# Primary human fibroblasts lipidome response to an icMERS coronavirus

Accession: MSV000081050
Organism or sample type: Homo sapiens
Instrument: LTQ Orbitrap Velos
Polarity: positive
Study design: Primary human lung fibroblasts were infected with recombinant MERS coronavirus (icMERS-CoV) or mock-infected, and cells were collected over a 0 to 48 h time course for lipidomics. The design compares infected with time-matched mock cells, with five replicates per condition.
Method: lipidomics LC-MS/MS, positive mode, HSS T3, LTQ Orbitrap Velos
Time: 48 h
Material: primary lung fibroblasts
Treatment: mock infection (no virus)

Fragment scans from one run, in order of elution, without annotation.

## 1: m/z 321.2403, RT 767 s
    118.9813  33
    139.1039  13
    156.1122  9
    193.1934  8
    195.0702  8
    203.1725  32
    235.2220  8
    237.2398  9
    243.1918  21
    263.1883  14
    275.3453  12
    279.2085  9
    285.3157  12
    303.1796  100

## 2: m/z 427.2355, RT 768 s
    129.0150  14
    185.1005  9
    267.2542  7
    269.1603  100
    287.2651  18
    297.2202  5
    315.2814  21
    339.3331  6
    367.2007  16
    369.1364  19
    382.3033  5
    384.2291  9
    409.2459  26
    410.3228  7

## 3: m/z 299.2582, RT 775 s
    134.9763  11
    197.0595  9
    199.1404  50
    215.1374  15
    225.1776  13
    227.1928  10
    239.1643  34
    243.1468  26
    253.2412  14
    257.0931  12
    263.2171  11
    271.2149  10
    281.1880  100
    282.1748  14

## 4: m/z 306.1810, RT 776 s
    123.0540  11
    127.1182  11
    182.0899  6
    183.0683  10
    184.1753  10
    190.1001  6
    219.0878  6
    222.2019  31
    223.1588  38
    264.8239  6
    270.2261  13
    271.1668  8
    278.1897  13
    288.2516  100

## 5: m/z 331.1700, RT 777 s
    148.0185  7
    191.0960  11
    209.1283  8
    211.0623  20
    253.0708  29
    255.0071  11
    270.2864  15
    271.2135  82
    272.1328  11
    275.2776  16
    285.2018  10
    295.1448  100
    303.2104  7
    313.2474  100

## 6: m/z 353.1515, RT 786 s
    155.0696  6
    165.0955  7
    193.1242  11
    199.1517  6
    207.0915  9
    265.0652  8
    270.2822  11
    271.2154  14
    279.2761  15
    293.3239  10
    295.2061  10
    297.2172  25
    335.3138  100
    336.3567  9

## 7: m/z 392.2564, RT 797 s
    147.9513  3
    164.1652  3
    170.8690  3
    173.0811  3
    185.9259  2
    207.1137  4
    222.1233  3
    269.1598  3
    290.1788  3
    306.1826  21
    307.1844  70
    308.1891  100
    374.2442  41
    387.7139  2

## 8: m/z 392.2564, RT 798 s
    224.0959  1
    289.2176  3
    290.2028  3
    306.2393  10
    307.2368  32
    308.2331  28
    309.2271  1
    363.3762  2
    374.3492  100

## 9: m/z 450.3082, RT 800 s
    309.2061  11
    343.2741  2
    362.3813  3
    365.3302  3
    377.4544  2
    386.7177  2
    390.1947  3
    391.4527  6
    392.3004  100
    393.1820  4
    394.1858  8
    415.2863  2
    432.4988  15
    433.3746  3

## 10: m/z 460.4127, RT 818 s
    140.1435  10
    321.2768  5
    347.2914  2
    348.2866  11
    460.4126  100

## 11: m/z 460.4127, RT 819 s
    140.1448  3
    321.2905  11
    347.3828  4
    348.3112  100
    349.3334  4
    375.2961  6
    385.1754  3
    397.4544  3
    401.2183  4
    402.3745  3
    404.2185  7
    415.3176  8
    442.4529  17
    443.3542  14

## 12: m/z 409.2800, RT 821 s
    192.2474  11
    209.1596  9
    287.3116  10
    308.1641  15
    321.2965  11
    335.3311  12
    349.3494  16
    353.3969  16
    367.3323  12
    373.3302  31
    377.3759  10
    390.4804  11
    391.3810  100
    392.3718  17

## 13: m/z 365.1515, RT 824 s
    149.1341  6
    165.0989  5
    243.1686  7
    245.2349  7
    263.2347  6
    291.3120  13
    305.2990  45
    307.3605  23
    309.2571  13
    321.3698  12
    323.3725  8
    333.3311  7
    347.4014  100
    348.2413  6

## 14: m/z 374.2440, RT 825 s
    183.0868  12
    193.8939  13
    211.1634  14
    220.1081  12
    290.2482  14
    291.8814  11
    311.3228  31
    314.3048  17
    318.2602  17
    339.2546  16
    346.2365  11
    356.4202  100
    357.3105  36
    358.1663  25

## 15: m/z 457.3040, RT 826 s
    123.0741  5
    283.2601  5
    288.1912  6
    322.3742  6
    325.2397  7
    337.1448  5
    372.4005  11
    397.3462  10
    399.3827  100
    422.3593  6
    439.4422  38
    440.4236  5
    448.4400  11
    449.0729  5

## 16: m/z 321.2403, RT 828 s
    151.1743  9
    167.1336  7
    195.1284  8
    217.2668  7
    219.1580  10
    233.1484  7
    237.1665  7
    243.1646  8
    263.2549  14
    275.3198  13
    285.3364  7
    293.2487  8
    303.2270  100
    304.2474  7

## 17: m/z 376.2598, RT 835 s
    97.0294  3
    152.8615  5
    209.2567  3
    211.1992  3
    293.2080  9
    302.2094  4
    313.2057  12
    316.8558  5
    320.3459  4
    331.3494  6
    332.2682  3
    341.3314  4
    358.2963  100
    359.2183  15

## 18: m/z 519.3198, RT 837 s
    263.3327  4
    334.8275  6
    351.1968  4
    379.2891  5
    383.2953  12
    419.3719  22
    434.2866  4
    449.3132  10
    459.3038  13
    483.4341  100
    484.4380  7
    487.2375  5
    501.4774  18
    502.4807  7

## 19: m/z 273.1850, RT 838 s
    148.9930  5
    161.0307  10
    163.1270  9
    174.8839  6
    189.1738  10
    199.2129  6
    217.1958  34
    227.2841  7
    229.1177  10
    231.2499  8
    241.0885  15
    245.1268  6
    255.1819  100
    256.1964  10

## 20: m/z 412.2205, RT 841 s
    257.0900  4
    298.0798  1
    313.1525  20
    328.1631  2
    355.1508  100
    356.1583  77
    369.2154  4
    412.2209  74

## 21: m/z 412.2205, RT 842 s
    280.2714  1
    313.2679  7
    328.2840  1
    349.3929  2
    355.2277  37
    356.2092  100
    357.3119  2
    369.3815  11
    370.3870  1
    376.1711  2
    377.3913  1
    394.4585  3
    395.4517  6
    403.4890  1

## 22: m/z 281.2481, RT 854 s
    95.0853  66
    97.1009  28
    109.1012  71
    111.1165  25
    119.0491  42
    121.1010  26
    123.1169  57
    137.1326  35
    145.1014  95
    223.2056  53
    239.2374  49
    245.2260  31
    263.2368  39
    281.2456  100

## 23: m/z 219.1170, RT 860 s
    90.9921  100
    109.0399  5
    121.1132  17
    140.9863  67
    145.1073  5
    147.0963  14
    149.1205  29
    158.9954  24
    161.0330  7
    163.1720  17
    175.0442  19
    178.1007  8
    191.1570  5
    201.1125  66

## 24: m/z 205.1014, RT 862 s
    121.0278  10
    131.1497  2
    133.1637  3
    135.0807  34
    144.9533  2
    146.9090  13
    149.0669  100
    161.1359  14
    163.0428  8
    163.9841  17
    187.1436  17
    198.0313  11
    199.9921  24
    201.0710  4

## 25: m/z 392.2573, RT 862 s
    153.1945  2
    207.1125  5
    212.2018  2
    222.1233  4
    223.1301  4
    224.1143  2
    225.1170  3
    283.0478  3
    290.0493  2
    306.1803  24
    307.1841  69
    307.2270  2
    308.1866  100
    374.2435  7

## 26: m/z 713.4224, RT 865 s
    159.0358  4
    166.1949  3
    216.0784  71
    216.9190  4
    242.1750  2
    285.3105  2
    298.1996  69
    299.1685  4
    416.3299  10
    499.3906  100
    500.4971  11
    525.4186  2
    581.4662  29
    695.5496  2

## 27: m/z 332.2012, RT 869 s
    109.0486  22
    149.0940  24
    204.1895  16
    210.2269  15
    211.2389  36
    219.1527  51
    253.1693  15
    256.2573  17
    273.2227  17
    287.3116  61
    288.3059  16
    297.1960  94
    314.2859  100
    315.2450  98

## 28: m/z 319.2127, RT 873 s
    135.0502  8
    137.0311  31
    149.0065  8
    151.0207  6
    161.1240  4
    165.0830  7
    179.1310  17
    197.0906  91
    207.1250  32
    261.1986  8
    263.1162  100
    273.2112  4
    283.2785  4
    301.2344  65

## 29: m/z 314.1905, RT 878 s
    105.0839  3
    147.1159  1
    149.0181  1
    155.0861  1
    165.1861  3
    191.1753  2
    205.2182  1
    208.0592  2
    219.0918  15
    233.1483  2
    279.2012  5
    296.2682  39
    297.1692  100
    298.1791  7

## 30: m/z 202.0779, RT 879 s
    142.1591  16
    146.1543  1
    173.0967  1
    184.2064  1
    202.0780  100

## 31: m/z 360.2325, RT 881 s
    113.0968  60
    117.9759  52
    193.2205  54
    221.0178  48
    300.8367  100

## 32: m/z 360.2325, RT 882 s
    181.0888  65
    208.1743  39
    279.2616  54
    297.2915  51
    299.3010  35
    301.7019  31
    314.2717  66
    318.2361  54
    324.3783  35
    325.2746  31
    328.3293  28
    342.2941  100
    344.1668  45
    351.8757  62

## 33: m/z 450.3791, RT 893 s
    145.0504  13
    217.0621  6
    289.2252  23
    361.3132  4
    387.1584  1
    405.4150  1
    432.0505  4
    433.3702  100

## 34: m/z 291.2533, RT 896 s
    85.0768  2
    89.0835  19
    107.1412  2
    132.9824  20
    141.0859  1
    149.1551  2
    151.0182  100
    185.1989  1
    191.2251  1
    203.2215  2
    229.1716  18
    245.2760  2
    247.2297  2
    273.2274  19

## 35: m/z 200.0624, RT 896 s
    199.0549  3
    199.1123  1
    199.1933  1
    200.0058  1
    200.0144  1
    200.0224  1
    200.0313  1
    200.0623  100
    200.1007  1
    200.1256  1
    200.1347  1
    200.1609  1
    200.2016  9
    200.2372  4

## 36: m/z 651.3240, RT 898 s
    337.3563  25
    377.1407  16
    449.3792  25
    474.1466  19
    564.4648  46
    568.2927  17
    577.5582  42
    588.7401  16
    591.4714  48
    592.3234  21
    594.2092  18
    607.6329  14
    617.3826  17
    633.6783  100

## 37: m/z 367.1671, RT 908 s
    106.9959  1
    108.0059  1
    140.1435  2
    149.0598  4
    176.1436  5
    190.0851  2
    245.1163  2
    255.8102  1
    257.2253  1
    294.1871  2
    311.1467  2
    343.2252  2
    350.2796  2
    367.1664  100

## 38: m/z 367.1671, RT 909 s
    239.0928  7
    245.0356  9
    265.2271  7
    293.2567  8
    307.2058  21
    309.0740  57
    310.9816  12
    321.2035  9
    323.2357  7
    331.3992  11
    335.2311  10
    340.1418  23
    349.2653  100
    350.3319  22

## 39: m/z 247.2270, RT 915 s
    83.0117  2
    88.9889  22
    107.0018  100
    125.0566  3
    135.0640  9
    149.1348  6
    151.0656  2
    163.0008  4
    177.1346  11
    185.1825  5
    187.0892  2
    189.0493  3
    191.1751  6
    229.1030  30

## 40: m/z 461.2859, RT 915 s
    97.9479  7
    128.9530  9
    135.0957  9
    136.1657  9
    140.1434  69
    283.1033  8
    305.2808  9
    321.2734  22
    341.0493  9
    347.2953  12
    348.2867  100
    349.2888  30
    385.2198  8

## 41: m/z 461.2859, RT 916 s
    191.1396  12
    207.2387  13
    303.2554  10
    321.3300  40
    322.8712  12
    339.2691  13
    347.4314  9
    349.3000  24
    401.1687  30
    405.3386  13
    416.4594  12
    419.4114  9
    443.3834  100
    444.3801  35

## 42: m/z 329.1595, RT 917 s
    98.9384  4
    98.9838  84
    123.1664  5
    149.0595  12
    174.9925  9
    187.1120  28
    199.1107  4
    209.0963  38
    226.8857  16
    240.1550  5
    245.1169  15
    268.2633  100
    269.1906  7
    311.2015  6

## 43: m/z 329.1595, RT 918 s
    157.0793  10
    209.0823  10
    213.0641  27
    217.0653  19
    245.1676  7
    250.9487  12
    252.9229  29
    259.2125  9
    268.2360  32
    269.0909  33
    273.0602  100
    287.2075  5
    311.1463  30
    312.3081  5

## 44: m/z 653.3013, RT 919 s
    137.0957  1
    165.0912  9
    499.2087  1
    500.2054  1
    523.1645  5
    541.1746  34
    551.2349  4
    569.2440  2
    579.2266  11
    581.2425  1
    596.2275  3
    597.2379  61
    607.2962  2
    653.3000  100

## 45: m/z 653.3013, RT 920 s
    499.3135  1
    523.2748  1
    541.2020  22
    551.2055  1
    579.3337  10
    581.3172  7
    596.6550  5
    597.3265  100
    598.2729  2
    601.0445  1
    607.4265  2
    609.3615  1
    635.3615  20

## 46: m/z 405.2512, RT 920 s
    135.0667  3
    219.1241  3
    220.1083  2
    247.1189  1
    274.1678  1
    291.1944  21
    303.1815  100
    318.1807  1
    321.1922  10
    375.2515  61
    405.2496  3

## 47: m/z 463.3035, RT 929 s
    107.8609  7
    128.9538  10
    133.0855  11
    164.9218  11
    183.8132  7
    226.8817  8
    284.9717  8
    303.1815  34
    375.2539  19
    405.2557  8
    407.6642  8
    463.3029  100

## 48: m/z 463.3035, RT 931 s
    347.3512  3
    370.8442  6
    373.9206  3
    375.4305  3
    376.3965  13
    403.3646  3
    405.2974  100
    418.3538  6
    419.1221  3
    431.3948  3
    444.8061  4
    445.4560  32
    446.3128  36
    454.8457  49

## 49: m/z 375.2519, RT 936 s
    217.2411  4
    259.2334  37
    274.2078  57
    290.3391  6
    291.2693  100
    292.3045  11
    293.1526  5
    317.2501  16
    318.3475  22
    319.2153  8
    330.3567  4
    331.3575  10
    357.3600  15
    358.3875  3

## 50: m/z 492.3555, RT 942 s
    258.1709  3
    363.2946  3
    364.3847  4
    392.8446  8
    405.2744  100
    439.3050  3
    447.3885  5
    456.4185  5
    460.3783  3
    474.4371  11
    475.3496  7
    476.1052  2
    483.7882  31
    484.4699  12

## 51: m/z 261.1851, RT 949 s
    106.9585  11
    135.0136  31
    137.0068  8
    149.0157  47
    163.1178  40
    175.1003  16
    177.0514  89
    191.0877  36
    204.9857  17
    217.2458  16
    219.0914  7
    233.1749  14
    243.1151  100
    244.1232  8

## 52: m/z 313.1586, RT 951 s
    91.0437  22
    105.0319  2
    149.0512  5
    173.1201  2
    193.1034  4
    197.1362  2
    205.2007  2
    217.0596  75
    235.0793  30
    253.2375  4
    257.1830  17
    267.2601  3
    277.2922  2
    295.1454  100

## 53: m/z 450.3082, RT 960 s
    329.2567  3
    331.2563  8
    337.3927  2
    366.0920  3
    370.3175  2
    377.4362  3
    383.8087  3
    387.3221  6
    392.4103  3
    395.3362  9
    404.4187  21
    405.3068  100
    432.3992  25
    433.4135  18

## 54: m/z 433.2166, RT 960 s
    98.9841  11
    105.0334  18
    115.0542  12
    128.9533  1
    191.0851  2
    193.1014  100
    208.9543  1
    210.9509  2

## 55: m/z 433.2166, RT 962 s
    105.0382  37
    193.1459  9
    309.2596  35
    313.2046  12
    321.0938  4
    322.9961  5
    340.2530  2
    345.3738  2
    349.0236  2
    351.8658  3
    387.4221  2
    415.2493  100
    416.4186  9
    424.9092  6

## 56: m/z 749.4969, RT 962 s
    184.0733  21
    257.1214  5
    419.1588  5
    462.2928  9
    507.2846  6
    563.3680  23
    581.3838  9
    591.3704  15
    645.5253  5
    647.4279  100
    665.4365  23
    675.4341  8
    693.0140  5
    731.4957  12

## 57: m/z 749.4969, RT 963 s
    184.0386  9
    501.3950  6
    563.3451  3
    564.6312  6
    637.5147  3
    646.8264  11
    647.6152  100
    650.3921  5
    666.2632  3
    673.6041  6
    688.5940  4
    691.2253  5
    731.6438  60
    732.6403  9

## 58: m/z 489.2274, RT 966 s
    104.9493  30
    118.9386  25
    207.0533  12
    209.1062  17
    229.0988  28
    233.1442  13
    247.0489  23
    263.0849  11
    265.0812  24
    293.0498  81
    369.1728  75
    377.3279  9
    383.1508  100
    471.4344  18

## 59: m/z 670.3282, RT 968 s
    108.1419  4
    236.0915  4
    250.1342  4
    393.0924  5
    508.0079  4
    521.3525  4
    523.1647  22
    525.1826  18
    541.1740  17
    579.2274  100
    581.2436  35
    597.2379  80
    635.2900  50
    653.2986  40

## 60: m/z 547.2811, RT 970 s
    425.3482  6
    435.4801  8
    443.4496  6
    485.4106  7
    487.2273  31
    489.3096  4
    490.4857  11
    503.3199  4
    505.3636  39
    512.5096  3
    529.7192  9
    530.5290  36
    531.5081  100
    539.8146  7

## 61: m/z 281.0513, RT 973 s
    95.0853  1
    109.1011  2
    123.1171  1
    137.1323  1
    149.1320  1
    155.1436  1
    223.2058  1
    235.2438  1
    239.2366  1
    245.2274  1
    263.2370  2
    265.0196  1
    281.0513  100

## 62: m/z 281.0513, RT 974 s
    97.1042  4
    109.0453  6
    110.9921  6
    123.0483  5
    151.0928  4
    155.1793  5
    197.1616  4
    207.1987  4
    220.9028  5
    223.2385  10
    235.2449  12
    239.2657  4
    245.2129  20
    263.2286  100

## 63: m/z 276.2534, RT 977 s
    158.0839  11
    191.1067  49
    192.1100  100
    206.1244  21
    258.1953  13
    258.2187  12

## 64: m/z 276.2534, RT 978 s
    83.1190  41
    95.0593  12
    111.1081  11
    115.0774  100
    119.0764  9
    121.0641  11
    191.1761  15
    192.2138  22
    206.0598  36
    218.9950  10
    220.1853  13
    241.0209  9
    258.2491  69
    259.1715  66

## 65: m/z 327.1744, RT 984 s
    105.0571  4
    151.1426  4
    169.1234  51
    174.9949  4
    205.1582  6
    207.1020  100
    214.2650  5
    223.1524  3
    225.2440  5
    231.2342  4
    249.2152  8
    250.9983  39
    267.2567  16
    309.2351  35

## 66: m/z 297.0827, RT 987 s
    109.0694  5
    118.9642  5
    123.1187  6
    137.0844  10
    151.0623  12
    153.0844  6
    165.1424  4
    169.0875  5
    193.1149  9
    205.1798  7
    219.0687  64
    261.2144  22
    279.1952  100
    281.0081  75

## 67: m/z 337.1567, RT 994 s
    109.0449  6
    123.1071  10
    165.1880  4
    177.2271  4
    185.0269  6
    207.1111  5
    277.2982  12
    279.2806  8
    281.3468  5
    293.1512  8
    295.1212  6
    301.3740  7
    309.3055  5
    319.2232  100

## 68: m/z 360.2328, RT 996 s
    185.0829  19
    225.1066  16
    234.8615  29
    275.1409  22
    287.2099  26
    297.3430  33
    302.2912  24
    304.2065  37
    307.2005  16
    314.1676  16
    315.2180  55
    324.3700  37
    325.3400  21
    342.3521  100

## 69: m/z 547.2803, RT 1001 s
    336.3619  4
    349.3105  8
    394.3149  3
    404.4582  6
    435.4741  9
    460.5578  2
    461.4637  30
    473.3689  3
    485.7364  4
    486.4229  13
    489.3255  4
    529.3969  43
    530.4744  100
    539.3271  4

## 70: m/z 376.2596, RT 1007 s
    227.0017  13
    241.1217  13
    256.1302  19
    293.3081  28
    302.2416  13
    315.3581  17
    316.0342  13
    320.3648  17
    335.3755  18
    340.2997  25
    346.2513  23
    358.2478  100
    359.3053  74
    360.2024  13

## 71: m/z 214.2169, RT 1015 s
    71.0758  9
    101.0908  7
    130.0298  8
    139.0394  14
    156.8729  6
    158.0551  27
    171.1974  8
    178.1150  3
    186.2298  7
    196.1985  100
    197.1031  18

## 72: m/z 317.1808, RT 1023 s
    117.0069  84
    118.0194  100
    119.0234  28
    122.0857  3
    193.1125  6
    194.0769  18
    195.1242  14
    196.1069  4
    197.1577  3
    205.1633  2
    261.3136  4
    271.3050  5
    299.2025  25
    300.3239  3

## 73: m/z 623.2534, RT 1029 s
    175.1116  12
    184.0732  9
    255.0781  12
    283.0194  18
    313.1195  8
    341.3047  13
    369.1816  11
    393.0866  32
    443.2529  14
    449.1490  15
    525.1792  16
    567.1898  100
    581.2430  9
    623.2512  37

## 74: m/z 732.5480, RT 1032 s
    95.9241  2
    105.0698  11
    117.0922  3
    125.0006  3
    133.0858  15
    177.1116  4
    184.0734  100
    190.9733  3
    225.1274  4
    257.7678  2
    366.3683  3
    421.3596  2
    455.8254  3
    472.1176  2

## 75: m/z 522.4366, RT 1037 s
    144.9947  20
    184.0427  1
    217.1411  6
    289.1766  29
    361.1954  11
    433.3746  9
    461.4824  1
    464.8549  1
    477.3796  1
    504.0786  6
    505.4006  100
    506.0009  2

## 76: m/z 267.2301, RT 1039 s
    95.0701  6
    111.1210  7
    123.0483  6
    141.0110  6
    165.0817  11
    169.1474  12
    179.1727  6
    191.1858  8
    193.2416  8
    209.1908  8
    211.1795  10
    221.2365  12
    231.2768  24
    249.2109  100

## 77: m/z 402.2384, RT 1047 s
    177.0890  18
    284.2379  11
    307.2178  11
    318.2097  100
    339.3489  30
    343.2514  28
    356.2487  25
    357.3492  53
    370.2285  12
    372.3138  12
    373.3793  14
    384.3937  85
    385.3224  79
    393.7747  17

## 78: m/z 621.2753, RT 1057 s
    122.0668  1
    147.1162  1
    150.0531  1
    171.1427  1
    184.0732  8
    185.0826  1
    239.0469  2
    377.0555  6
    433.1166  12
    465.7132  1
    509.1479  15
    565.2110  93
    586.2847  1
    621.2740  100

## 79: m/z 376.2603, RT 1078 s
    193.0641  25
    209.9575  23
    274.3187  23
    292.2497  40
    293.3611  26
    313.2083  29
    316.2684  39
    331.8506  27
    341.3212  42
    348.4123  55
    350.0599  25
    357.4243  39
    358.3406  100
    359.3653  78

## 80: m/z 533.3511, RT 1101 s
    321.3006  13
    393.2649  45
    413.2804  46
    418.7839  26
    470.4204  21
    473.4934  52
    475.4678  38
    479.6695  14
    489.4911  22
    508.9707  14
    514.3776  19
    515.4727  100
    516.3303  65
    524.9045  15

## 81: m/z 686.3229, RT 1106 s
    255.2355  23
    429.3393  6
    477.5710  6
    498.5383  6
    535.7540  6
    601.4723  9
    607.5684  7
    613.5557  5
    621.6552  4
    623.0433  5
    641.5529  15
    651.6974  6
    668.3018  5
    669.5801  100

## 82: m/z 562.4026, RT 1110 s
    267.2368  23
    362.2596  71
    387.2812  23
    411.4463  23
    432.7133  62
    448.1165  49
    454.3967  43
    476.7426  41
    481.5706  23
    517.5155  28
    526.3887  27
    527.4441  51
    544.5731  100
    545.4909  83

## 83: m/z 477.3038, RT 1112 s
    363.3282  2
    364.2136  8
    365.1974  13
    419.3217  4
    420.3343  36
    421.2814  100
    422.1179  1
    459.4069  3
    460.4883  1

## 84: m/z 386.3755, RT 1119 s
    111.9658  13
    124.9930  17
    143.8983  14
    177.8075  14
    192.0508  16
    228.1411  16
    283.2633  71
    315.9922  14
    328.3216  100

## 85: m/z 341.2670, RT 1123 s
    95.0853  3
    123.1170  5
    181.8790  3
    183.1742  5
    185.1537  17
    202.1805  30
    208.1297  3
    231.9946  3
    242.2116  100
    286.2364  4
    312.2911  4
    324.2872  3
    324.3228  3
    341.2659  42

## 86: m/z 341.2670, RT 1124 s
    170.1117  6
    183.0520  7
    185.1330  12
    200.0717  7
    202.1596  10
    219.1716  6
    242.1667  100
    282.1651  6
    283.2790  6
    285.0173  9
    286.2460  10
    306.3448  5
    324.3926  70
    325.3164  40

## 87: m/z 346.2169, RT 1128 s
    94.9781  4
    188.2238  5
    204.9896  6
    207.1126  100
    233.2522  21
    244.2511  6
    262.0185  5
    271.1825  6
    286.2532  4
    287.2580  5
    301.7185  9
    311.1419  75
    328.3106  20
    329.3700  11

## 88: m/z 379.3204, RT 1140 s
    95.0853  33
    109.1011  100
    123.1169  68
    135.1170  24
    137.0962  27
    137.1326  34
    149.1326  31
    151.1482  44
    163.1483  27
    191.1796  23
    233.2266  34
    343.2981  22
    361.3104  61
    379.3180  92

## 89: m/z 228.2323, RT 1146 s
    111.8989  8
    152.0269  15
    168.0592  15
    175.1019  36
    182.1822  20
    186.1846  19
    192.1024  17
    208.2245  7
    210.1966  100
    211.2365  42

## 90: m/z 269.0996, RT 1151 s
    97.1151  4
    109.0619  10
    111.1081  6
    123.0568  9
    125.1188  5
    149.1528  12
    153.1891  7
    155.1367  7
    165.1823  7
    167.1992  4
    215.2240  4
    227.2155  4
    233.2121  73
    251.2329  100

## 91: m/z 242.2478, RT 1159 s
    56.9757  6
    80.9771  3
    165.1170  5
    168.1942  9
    172.1621  4
    183.0528  16
    186.1737  25
    198.9412  7
    206.1018  19
    210.1728  6
    215.0316  2
    224.1743  100
    225.2279  17
